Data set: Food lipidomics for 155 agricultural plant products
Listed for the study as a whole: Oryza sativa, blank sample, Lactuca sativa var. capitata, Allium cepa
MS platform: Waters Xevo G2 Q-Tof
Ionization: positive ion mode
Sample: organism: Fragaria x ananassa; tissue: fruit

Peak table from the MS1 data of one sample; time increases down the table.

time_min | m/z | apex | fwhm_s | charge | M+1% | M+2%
2.77 | 170.128 | 6.7e2 | 10 | - | - | -
2.77 | 301.220 | 4.1e2 | 4 | - | - | -
2.77 | 329.318 | 5.9e2 | 1 | - | - | -
2.77 | 149.026 | 4.7e2 | 2 | - | - | -
2.77 | 279.158 | 3.7e2 | 2 | - | - | -
2.77 | 878.650 | 2.9e2 | 3 | - | - | -
2.78 | 128.110 | 3.5e2 | 2 | - | - | -
2.78 | 183.145 | 3.2e2 | 2 | - | - | -
2.79 | 566.379 | 9.2e2 | 4 | - | - | -
2.79 | 198.153 | 4.3e2 | 2 | - | - | -
2.79 | 338.342 | 3.8e2 | 2 | - | - | -
2.79 | 271.267 | 3.6e2 | 1 | - | - | -
2.79 | 814.552 | 2.4e2 | 2 | - | - | -
2.80 | 878.664 | 2.7e2 | 1 | 1 | 49 | -
2.82 | 171.149 | 5.9e2 | 4 | - | - | -
2.82 | 183.147 | 3.6e2 | 3 | - | - | -
2.82 | 188.958 | 7.9e2 | 9 | - | - | -
2.82 | 149.029 | 2.3e2 | 2 | - | - | -
2.83 | 391.300 | 3.2e2 | 2 | - | - | -
2.83 | 169.132 | 5.5e2 | 3 | - | - | -
2.83 | 391.284 | 3.8e2 | 4 | - | - | -
2.84 | 446.398 | 3.2e2 | 1 | - | - | -
2.84 | 567.377 | 2.8e2 | 4 | - | - | -
2.85 | 244.192 | 8.7e2 | 3 | - | - | -
2.85 | 287.227 | 3.0e2 | 2 | - | - | -
2.85 | 209.155 | 2.2e2 | 2 | - | - | -
2.85 | 193.157 | 9.1e2 | 3 | - | - | -
2.85 | 175.147 | 6.9e2 | 3 | - | - | -
2.85 | 211.169 | 6.9e2 | 2 | - | - | -
2.85 | 444.378 | 4.7e2 | 2 | - | - | -
2.85 | 227.170 | 4.3e2 | 2 | - | - | -
2.85 | 441.388 | 2.8e2 | 2 | - | - | -
2.85 | 171.132 | 2.6e2 | 2 | - | - | -
2.86 | 199.170 | 3.2e2 | 3 | - | - | -
2.86 | 191.143 | 3.3e2 | 2 | - | - | -
2.86 | 128.109 | 2.4e2 | 3 | - | - | -
2.87 | 147.932 | 8.2e2 | 9 | - | - | -
2.87 | 149.022 | 4.7e2 | 2 | - | - | -
2.87 | 173.132 | 4.5e2 | 3 | - | - | -
2.87 | 328.321 | 3.3e2 | 2 | - | - | -
2.88 | 188.960 | 7.0e2 | 1 | - | - | -
2.88 | 285.221 | 3.2e2 | 2 | - | - | -
2.88 | 440.349 | 2.4e2 | 2 | - | - | -
2.88 | 552.389 | 4.6e2 | 2 | - | - | -
2.88 | 552.404 | 5.8e2 | 1 | - | - | -
2.88 | 690.505 | 2.3e2 | 2 | - | - | -
2.88 | 444.386 | 2.3e2 | 4 | - | - | -
2.89 | 439.356 | 7.1e2 | 4 | - | - | -
2.89 | 171.146 | 7.0e2 | 2 | - | - | -
2.89 | 440.359 | 3.9e2 | 1 | - | - | -
2.89 | 213.187 | 3.2e2 | 3 | - | - | -
2.90 | 188.965 | 4.7e2 | 2 | - | - | -
2.90 | 114.094 | 4.4e2 | 3 | - | - | -
2.91 | 149.027 | 3.8e2 | 3 | - | - | -
2.91 | 185.152 | 3.1e2 | 2 | - | - | -
2.91 | 279.165 | 3.8e2 | 2 | - | - | -
2.91 | 207.165 | 3.1e2 | 2 | - | - | -
2.91 | 199.171 | 2.6e2 | 3 | - | - | -
2.91 | 171.140 | 3.1e2 | 1 | - | - | -
2.92 | 301.221 | 2.9e2 | 1 | - | - | -
2.92 | 170.128 | 8.1e2 | 3 | - | - | -
2.93 | 601.420 | 4.7e2 | 3 | - | - | -
2.93 | 796.563 | 3.3e2 | 1 | - | - | -
2.93 | 128.109 | 2.9e2 | 2 | - | - | -
2.93 | 806.559 | 2.6e2 | 2 | - | - | -
2.93 | 169.133 | 5.3e2 | 5 | - | - | -
2.93 | 776.517 | 4.7e2 | 2 | - | - | -
2.93 | 111.093 | 3.3e2 | 2 | - | - | -
2.94 | 600.410 | 7.0e2 | 3 | - | - | -
2.94 | 197.154 | 2.8e2 | 1 | - | - | -
2.95 | 600.421 | 5.0e2 | 2 | - | - | -
2.95 | 798.549 | 3.9e2 | 2 | - | - | -
2.95 | 301.219 | 2.9e2 | 2 | - | - | -
2.95 | 167.032 | 2.6e2 | 2 | - | - | -
2.95 | 129.100 | 2.5e2 | 2 | - | - | -
2.95 | 566.383 | 5.7e2 | 4 | - | - | -
2.95 | 183.150 | 2.8e2 | 4 | - | - | -
2.95 | 279.149 | 2.7e2 | 3 | - | - | -
2.96 | 813.505 | 5.3e2 | 2 | - | - | -
2.96 | 156.134 | 2.9e2 | 2 | - | - | -
2.96 | 776.506 | 6.5e2 | 1 | - | - | -
2.96 | 794.528 | 4.3e2 | 1 | - | - | -
2.97 | 188.959 | 5.4e2 | 4 | - | - | -
2.97 | 169.137 | 4.8e2 | 4 | - | - | -
2.97 | 171.150 | 5.6e2 | 2 | - | - | -
2.97 | 813.550 | 2.4e2 | 2 | - | - | -
2.98 | 301.214 | 3.8e2 | 2 | - | - | -
2.98 | 199.170 | 2.9e2 | 2 | - | - | -
2.98 | 794.513 | 2.7e2 | 2 | - | - | -
2.98 | 795.535 | 3.1e2 | 2 | - | - | -
2.98 | 807.546 | 2.6e2 | 4 | - | - | -
2.99 | 128.107 | 4.4e2 | 5 | - | - | -
2.99 | 794.552 | 4.1e2 | 1 | - | - | -
2.99 | 279.162 | 2.9e2 | 2 | - | - | -
2.99 | 149.027 | 5.5e2 | 2 | - | - | -
3.00 | 796.554 | 4.6e2 | 5 | - | - | -
3.01 | 125.095 | 3.6e2 | 2 | - | - | -
3.01 | 114.095 | 2.6e2 | 2 | - | - | -
3.01 | 171.148 | 6.0e2 | 3 | - | - | -
3.02 | 171.152 | 5.9e2 | 12 | - | - | -
3.03 | 906.690 | 9.3e2 | 2 | 1 | 53 | -
3.03 | 188.960 | 6.4e2 | 2 | - | - | -
3.03 | 169.128 | 5.7e2 | 2 | - | - | -
3.03 | 413.255 | 3.6e2 | 2 | - | - | -
3.04 | 449.332 | 2.8e2 | 3 | - | - | -
3.04 | 215.021 | 2.6e2 | 2 | - | - | -
3.04 | 439.355 | 5.2e2 | 4 | 1 | 29 | -
3.05 | 111.095 | 3.5e2 | 3 | - | - | -
3.05 | 207.163 | 2.6e2 | 4 | - | - | -
3.05 | 434.808 | 2.9e2 | 3 | - | - | -
3.06 | 183.141 | 2.6e2 | 4 | - | - | -
3.07 | 566.389 | 3.5e2 | 5 | - | - | -
3.07 | 414.275 | 3.2e2 | 3 | - | - | -
3.07 | 128.111 | 2.4e2 | 3 | - | - | -
3.09 | 280.165 | 6.8e2 | 5 | - | - | -
3.09 | 803.544 | 4.6e2 | 4 | - | - | -
3.10 | 190.957 | 7.5e2 | 16 | - | - | -
3.11 | 251.131 | 4.0e2 | 8 | - | - | -
3.11 | 461.358 | 2.6e2 | 6 | - | - | -
3.11 | 128.105 | 2.2e2 | 9 | - | - | -
3.12 | 449.336 | 6.7e2 | 3 | - | - | -
3.12 | 261.145 | 4.2e2 | 4 | - | - | -
3.13 | 798.575 | 6.8e2 | 5 | - | - | -
3.13 | 191.070 | 5.2e2 | 5 | - | - | -
3.13 | 170.134 | 3.6e2 | 7 | - | - | -
3.13 | 169.134 | 2.7e2 | 5 | - | - | -
3.13 | 207.156 | 2.3e2 | 7 | - | - | -
3.14 | 575.432 | 6.9e2 | 5 | - | - | -
3.14 | 737.483 | 4.7e2 | 5 | - | - | -
3.14 | 756.617 | 4.1e2 | 4 | - | - | -
3.15 | 798.555 | 6.0e2 | 6 | - | - | -
3.15 | 797.548 | 5.7e2 | 4 | - | - | -
3.15 | 773.545 | 2.2e2 | 4 | - | - | -
3.16 | 1172.862 | 9.8e2 | 3 | - | - | -
3.16 | 815.571 | 2.8e2 | 4 | - | - | -
3.18 | 1166.882 | 9.4e2 | 3 | 1 | 73 | -
3.18 | 1173.846 | 4.6e2 | 5 | - | - | -
3.18 | 142.123 | 3.6e2 | 4 | - | - | -
3.18 | 614.405 | 2.3e2 | 4 | - | - | -
3.19 | 169.129 | 2.9e2 | 3 | - | - | -
3.19 | 147.066 | 2.8e2 | 4 | - | - | -
3.19 | 607.481 | 2.4e2 | 5 | - | - | -
3.19 | 271.240 | 2.3e2 | 4 | - | - | -
3.19 | 814.561 | 6.9e2 | 10 | - | - | -
3.19 | 799.562 | 3.6e2 | 5 | - | - | -
3.19 | 338.266 | 3.4e2 | 2 | - | - | -
3.20 | 606.473 | 6.8e2 | 5 | - | - | -
3.20 | 800.541 | 3.2e2 | 2 | - | - | -
3.20 | 301.218 | 2.7e2 | 4 | - | - | -
3.20 | 806.523 | 2.2e2 | 1 | - | - | -
3.21 | 1172.859 | 6.4e2 | 1 | - | - | -
3.21 | 191.070 | 3.8e2 | 1 | - | - | -
3.21 | 796.550 | 9.2e2 | 7 | - | - | -
3.21 | 188.963 | 5.7e2 | 4 | - | - | -
3.22 | 874.524 | 3.4e2 | 1 | - | - | -
3.22 | 855.513 | 7.5e2 | 2 | - | - | -
3.22 | 595.471 | 5.8e2 | 2 | - | - | -
3.22 | 169.134 | 5.5e2 | 6 | - | - | -
3.22 | 596.472 | 4.6e2 | 1 | - | - | -
3.22 | 732.560 | 3.7e2 | 2 | - | - | -
3.22 | 826.592 | 2.5e2 | 2 | - | - | -
3.22 | 873.560 | 2.5e2 | 2 | - | - | -
3.22 | 784.567 | 5.4e2 | 2 | - | - | -
3.22 | 857.500 | 4.2e2 | 2 | - | - | -
3.22 | 393.293 | 3.6e2 | 4 | - | - | -
3.22 | 808.544 | 3.5e2 | 7 | - | - | -
3.22 | 139.120 | 3.4e2 | 2 | - | - | -
3.22 | 111.092 | 2.9e2 | 1 | - | - | -
3.22 | 155.118 | 2.3e2 | 4 | - | - | -
3.23 | 371.320 | 6.3e2 | 2 | - | - | -
3.23 | 436.342 | 5.3e2 | 2 | - | - | -
3.23 | 413.260 | 5.0e2 | 2 | - | - | -
3.23 | 128.109 | 4.3e2 | 3 | - | - | -
3.24 | 784.549 | 9.3e2 | 3 | 1 | 42 | 18
3.24 | 125.108 | 2.7e2 | 3 | - | - | -
3.24 | 785.529 | 2.6e2 | 5 | - | - | -
3.24 | 852.600 | 2.3e2 | 1 | - | - | -
3.24 | 580.466 | 6.2e2 | 2 | - | - | -
3.24 | 662.488 | 3.1e2 | 2 | - | - | -
3.25 | 566.384 | 5.2e2 | 1 | - | - | -
3.25 | 822.521 | 3.4e2 | 2 | - | - | -
3.25 | 199.171 | 3.1e2 | 4 | - | - | -
3.25 | 429.378 | 1.0e3 | 2 | - | - | -
3.25 | 533.386 | 5.1e2 | 2 | - | - | -
3.25 | 188.957 | 7.8e2 | 14 | - | - | -
3.25 | 429.373 | 7.4e2 | 3 | - | - | -
3.25 | 585.415 | 6.8e2 | 3 | - | - | -
3.26 | 451.366 | 3.0e2 | 2 | - | - | -
3.26 | 450.356 | 7.5e2 | 3 | - | - | -
3.26 | 586.416 | 5.5e2 | 1 | - | - | -
3.26 | 775.569 | 4.5e2 | 2 | - | - | -
3.26 | 129.103 | 4.1e2 | 1 | - | - | -
3.26 | 384.369 | 3.7e2 | 3 | - | - | -
3.27 | 436.338 | 3.5e2 | 2 | - | - | -
3.27 | 383.376 | 8.3e2 | 1 | - | - | -
3.27 | 962.765 | 4.0e2 | 3 | - | - | -
3.28 | 900.687 | 9.8e2 | 1 | - | - | -
3.28 | 975.742 | 5.6e2 | 2 | - | - | -
3.28 | 788.524 | 3.8e2 | 1 | - | - | -
3.28 | 209.080 | 2.4e2 | 2 | - | - | -
3.28 | 207.153 | 2.2e2 | 2 | - | - | -
3.28 | 790.566 | 4.0e2 | 3 | - | - | -
3.28 | 584.428 | 4.0e2 | 2 | - | - | -
3.28 | 714.499 | 2.8e2 | 2 | - | - | -
3.28 | 436.347 | 4.5e2 | 2 | - | - | -
3.28 | 413.267 | 3.6e2 | 2 | - | - | -
3.28 | 170.122 | 3.4e2 | 9 | - | - | -
3.29 | 976.754 | 1.0e3 | 2 | - | - | -
3.29 | 339.338 | 9.2e2 | 2 | - | - | -
3.29 | 580.442 | 4.0e2 | 2 | - | - | -
3.29 | 413.282 | 3.5e2 | 2 | - | - | -
3.29 | 312.326 | 8.3e2 | 4 | - | - | -
3.29 | 936.722 | 8.1e2 | 3 | - | - | -
3.29 | 948.746 | 4.1e2 | 3 | - | - | -
3.30 | 301.215 | 3.4e2 | 4 | - | - | -
3.30 | 279.170 | 4.0e2 | 1 | - | - | -
3.30 | 383.362 | 3.2e2 | 1 | - | - | -
3.31 | 976.769 | 6.2e2 | 2 | 1 | 63 | -
3.31 | 772.535 | 4.9e2 | 1 | - | - | -
3.31 | 840.576 | 2.8e2 | 1 | - | - | -
3.31 | 139.122 | 2.5e2 | 3 | - | - | -
3.31 | 190.959 | 7.4e2 | 2 | - | - | -
3.31 | 128.104 | 3.7e2 | 8 | - | - | -
3.31 | 816.577 | 2.7e2 | 8 | - | - | -
3.31 | 155.118 | 2.5e2 | 13 | - | - | -
3.31 | 207.158 | 2.3e2 | 1 | - | - | -
3.32 | 147.931 | 1.0e3 | 29 | - | - | -
3.32 | 761.480 | 3.7e2 | 6 | - | - | -
3.32 | 209.083 | 3.4e2 | 8 | - | - | -
3.32 | 533.377 | 2.4e2 | 3 | - | - | -
3.32 | 773.574 | 2.2e2 | 7 | - | - | -
3.32 | 171.151 | 4.2e2 | 4 | - | - | -
3.32 | 797.557 | 2.3e2 | 5 | - | - | -
3.33 | 369.386 | 3.8e2 | 5 | - | - | -
3.33 | 800.597 | 3.3e2 | 7 | - | - | -
3.33 | 785.512 | 3.2e2 | 2 | - | - | -
3.34 | 798.552 | 7.4e2 | 2 | - | - | -
3.34 | 818.540 | 2.6e2 | 3 | - | - | -
3.34 | 714.496 | 2.5e2 | 3 | - | - | -
3.34 | 449.334 | 2.2e2 | 7 | - | - | -
3.35 | 772.548 | 6.4e2 | 5 | - | - | -
3.35 | 784.545 | 3.8e2 | 5 | - | - | -
3.36 | 171.148 | 8.3e2 | 10 | - | - | -
3.36 | 799.585 | 3.4e2 | 7 | - | - | -
3.36 | 701.492 | 3.1e2 | 8 | - | - | -
3.36 | 219.176 | 2.2e2 | 4 | - | - | -
3.37 | 720.483 | 2.4e2 | 4 | - | - | -
3.39 | 129.102 | 3.7e2 | 7 | - | - | -
3.39 | 714.505 | 3.6e2 | 11 | - | - | -
3.40 | 170.134 | 8.7e2 | 6 | - | - | -
3.40 | 774.545 | 6.6e2 | 3 | - | - | -
3.40 | 796.564 | 3.6e2 | 4 | - | - | -
3.42 | 879.504 | 5.6e2 | 3 | - | - | -
3.42 | 169.135 | 5.5e2 | 14 | - | - | -
3.42 | 616.408 | 4.3e2 | 6 | - | - | -
3.42 | 808.518 | 3.6e2 | 6 | - | - | -
3.43 | 608.495 | 7.9e2 | 6 | 1 | 32 | -
3.43 | 622.502 | 4.9e2 | 5 | - | - | -
3.43 | 824.523 | 4.3e2 | 2 | - | - | -
3.44 | 615.399 | 5.1e2 | 6 | - | - | -
3.44 | 478.385 | 4.7e2 | 2 | - | - | -
3.44 | 636.526 | 4.1e2 | 4 | - | - | -
3.44 | 125.106 | 3.0e2 | 4 | - | - | -
3.44 | 301.212 | 2.7e2 | 1 | - | - | -
3.44 | 880.497 | 2.7e2 | 2 | - | - | -
3.44 | 139.041 | 2.4e2 | 3 | - | - | -
3.45 | 207.161 | 2.2e2 | 8 | - | - | -
3.46 | 765.506 | 4.4e2 | 1 | - | - | -
3.46 | 601.447 | 3.0e2 | 3 | - | - | -
3.46 | 128.108 | 3.4e2 | 9 | - | - | -
3.47 | 170.130 | 7.0e2 | 4 | - | - | -
3.47 | 552.418 | 4.2e2 | 1 | - | - | -
3.47 | 338.283 | 3.4e2 | 4 | - | - | -
3.47 | 489.404 | 3.1e2 | 1 | - | - | -
3.47 | 188.958 | 7.4e2 | 9 | - | - | -
3.47 | 414.439 | 4.5e2 | 2 | - | - | -
3.47 | 849.427 | 2.3e2 | 3 | - | - | -
3.48 | 306.280 | 1.0e3 | 6 | - | - | -
3.48 | 279.161 | 6.1e2 | 1 | - | - | -
3.48 | 570.447 | 5.9e2 | 2 | - | - | -
3.48 | 199.173 | 2.8e2 | 10 | - | - | -
3.48 | 814.572 | 2.7e2 | 8 | - | - | -
3.48 | 782.494 | 2.5e2 | 6 | - | - | -
3.48 | 399.348 | 9.3e2 | 5 | - | - | -
3.48 | 279.156 | 4.9e2 | 4 | - | - | -
3.48 | 327.252 | 3.6e2 | 3 | - | - | -
3.48 | 827.598 | 3.5e2 | 3 | - | - | -
3.48 | 129.103 | 2.8e2 | 6 | - | - | -
3.49 | 337.274 | 1.0e3 | 2 | - | - | -
3.49 | 771.573 | 3.1e2 | 5 | - | - | -
3.49 | 190.952 | 2.7e2 | 3 | - | - | -
3.49 | 114.092 | 2.7e2 | 7 | - | - | -
3.49 | 816.569 | 2.2e2 | 3 | - | - | -
3.49 | 722.510 | 7.6e2 | 2 | - | - | -
3.49 | 420.312 | 5.4e2 | 2 | - | - | -
3.49 | 827.586 | 4.6e2 | 6 | - | - | -
3.49 | 207.156 | 3.7e2 | 2 | - | - | -
3.49 | 450.354 | 3.0e2 | 5 | - | - | -
3.49 | 142.125 | 3.0e2 | 2 | - | - | -
3.49 | 322.262 | 2.5e2 | 5 | - | - | -
3.50 | 784.542 | 1.0e3 | 8 | - | - | -
3.50 | 799.592 | 7.8e2 | 6 | - | - | -
3.50 | 785.562 | 6.4e2 | 8 | - | - | -
3.50 | 570.438 | 5.6e2 | 3 | - | - | -
3.50 | 806.544 | 3.8e2 | 1 | - | - | -
3.50 | 826.592 | 3.4e2 | 9 | - | - | -
3.50 | 975.527 | 3.0e2 | 6 | - | - | -
3.50 | 769.507 | 1.0e3 | 3 | - | - | -
3.50 | 190.963 | 4.8e2 | 14 | - | - | -
3.50 | 757.553 | 4.4e2 | 3 | - | - | -
3.50 | 817.577 | 4.0e2 | 2 | - | - | -
3.50 | 830.563 | 2.8e2 | 8 | - | - | -
3.50 | 772.566 | 2.4e2 | 4 | - | - | -
3.51 | 968.620 | 9.6e2 | 5 | - | - | -
3.51 | 798.562 | 8.6e2 | 4 | - | - | -
3.51 | 765.533 | 6.1e2 | 8 | - | - | -
3.51 | 776.538 | 5.2e2 | 5 | - | - | -
3.51 | 114.089 | 3.8e2 | 7 | - | - | -
3.51 | 301.217 | 2.5e2 | 12 | - | - | -
3.54 | 752.520 | 8.5e2 | 8 | 1 | 48 | -
3.54 | 836.543 | 8.1e2 | 5 | - | - | -
3.54 | 800.581 | 7.3e2 | 13 | - | - | -
3.54 | 774.557 | 7.2e2 | 13 | - | - | -
3.54 | 775.587 | 4.9e2 | 9 | - | - | -
3.54 | 855.480 | 3.2e2 | 6 | - | - | -
3.54 | 421.327 | 2.6e2 | 5 | - | - | -
3.57 | 812.583 | 2.7e2 | 13 | - | - | -
3.60 | 759.501 | 7.8e2 | 13 | - | - | -
3.60 | 600.498 | 6.7e2 | 4 | - | - | -
3.60 | 111.092 | 3.5e2 | 9 | - | - | -
3.61 | 884.443 | 2.4e2 | 9 | - | - | -
3.64 | 803.556 | 7.5e2 | 6 | - | - | -
3.64 | 392.292 | 3.7e2 | 24 | - | - | -
3.64 | 279.168 | 2.2e2 | 12 | - | - | -
3.67 | 149.020 | 9.4e2 | 5 | - | - | -
3.67 | 808.550 | 4.3e2 | 8 | - | - | -
3.69 | 600.501 | 8.1e2 | 5 | - | - | -
3.69 | 804.570 | 6.1e2 | 11 | - | - | -
3.69 | 169.132 | 5.4e2 | 11 | - | - | -
3.71 | 733.545 | 9.1e2 | 17 | - | - | -
3.75 | 806.553 | 7.4e2 | 11 | - | - | -
3.75 | 713.485 | 4.6e2 | 8 | - | - | -
3.75 | 128.104 | 4.4e2 | 10 | - | - | -
3.75 | 850.585 | 2.6e2 | 11 | - | - | -
3.78 | 781.327 | 8.3e2 | 8 | - | - | -
3.78 | 834.571 | 3.6e2 | 9 | - | - | -
3.78 | 796.552 | 2.8e2 | 13 | - | - | -
3.78 | 779.878 | 2.7e2 | 18 | - | - | -
3.82 | 315.251 | 2.6e2 | 9 | - | - | -
3.85 | 818.538 | 4.0e2 | 19 | - | - | -
3.85 | 782.179 | 3.7e2 | 17 | - | - | -
3.91 | 149.024 | 6.1e2 | 11 | - | - | -
3.91 | 726.495 | 4.6e2 | 13 | - | - | -
3.92 | 769.534 | 1.0e3 | 15 | - | - | -
3.92 | 790.551 | 9.3e2 | 5 | - | - | -
3.92 | 430.376 | 8.3e2 | 7 | - | - | -
3.92 | 170.133 | 4.3e2 | 11 | - | - | -
3.94 | 426.302 | 5.5e2 | 3 | - | - | -
3.94 | 1516.069 | 3.9e2 | 7 | - | - | -
3.96 | 782.931 | 5.5e2 | 15 | - | - | -
4.00 | 1500.080 | 1.0e3 | 6 | - | - | -
4.00 | 1568.080 | 6.9e2 | 11 | - | - | -
4.00 | 702.508 | 5.5e2 | 17 | - | - | -
4.00 | 782.280 | 4.0e2 | 21 | - | - | -
4.00 | 111.094 | 3.1e2 | 16 | - | - | -
4.03 | 1526.100 | 9.8e2 | 7 | - | - | -
4.03 | 184.073 | 7.3e2 | 14 | - | - | -
4.03 | 605.540 | 4.5e2 | 10 | - | - | -
4.03 | 1506.072 | 2.9e2 | 17 | - | - | -
4.03 | 838.616 | 2.6e2 | 12 | - | - | -
4.07 | 710.466 | 6.1e2 | 8 | - | - | -
4.07 | 805.540 | 3.9e2 | 12 | - | - | -
4.11 | 149.929 | 7.1e2 | 37 | - | - | -
4.11 | 850.587 | 7.0e2 | 14 | - | - | -
4.11 | 790.566 | 3.3e2 | 22 | - | - | -
4.13 | 712.480 | 5.9e2 | 19 | - | - | -
4.13 | 851.604 | 3.1e2 | 13 | - | - | -
4.13 | 427.360 | 2.3e2 | 22 | - | - | -
4.16 | 758.847 | 4.5e2 | 9 | - | - | -
4.16 | 775.551 | 3.6e2 | 11 | - | - | -
4.16 | 864.474 | 2.2e2 | 16 | - | - | -
4.19 | 758.791 | 5.8e2 | 15 | - | - | -
4.19 | 759.336 | 5.6e2 | 11 | - | - | -
4.22 | 1458.033 | 3.5e2 | 14 | - | - | -
4.26 | 1571.146 | 8.4e2 | 8 | - | - | -
4.26 | 779.512 | 2.8e2 | 17 | - | - | -
4.29 | 712.489 | 7.9e2 | 35 | - | - | -
4.29 | 688.483 | 6.3e2 | 24 | - | - | -
4.29 | 807.559 | 5.4e2 | 16 | - | - | -
4.33 | 391.285 | 6.6e2 | 16 | 1 | 36 | -
4.33 | 764.509 | 5.9e2 | 13 | - | - | -
4.33 | 697.475 | 5.1e2 | 11 | - | - | -
4.33 | 427.391 | 4.6e2 | 12 | - | - | -
4.36 | 853.588 | 5.3e2 | 10 | - | - | -
4.39 | 190.957 | 9.6e2 | 10 | - | - | -
4.39 | 731.529 | 7.9e2 | 5 | - | - | -
4.39 | 807.601 | 3.6e2 | 15 | - | - | -
4.39 | 822.544 | 2.4e2 | 9 | - | - | -
4.41 | 190.961 | 5.6e2 | 15 | - | - | -
4.42 | 774.569 | 5.1e2 | 10 | - | - | -
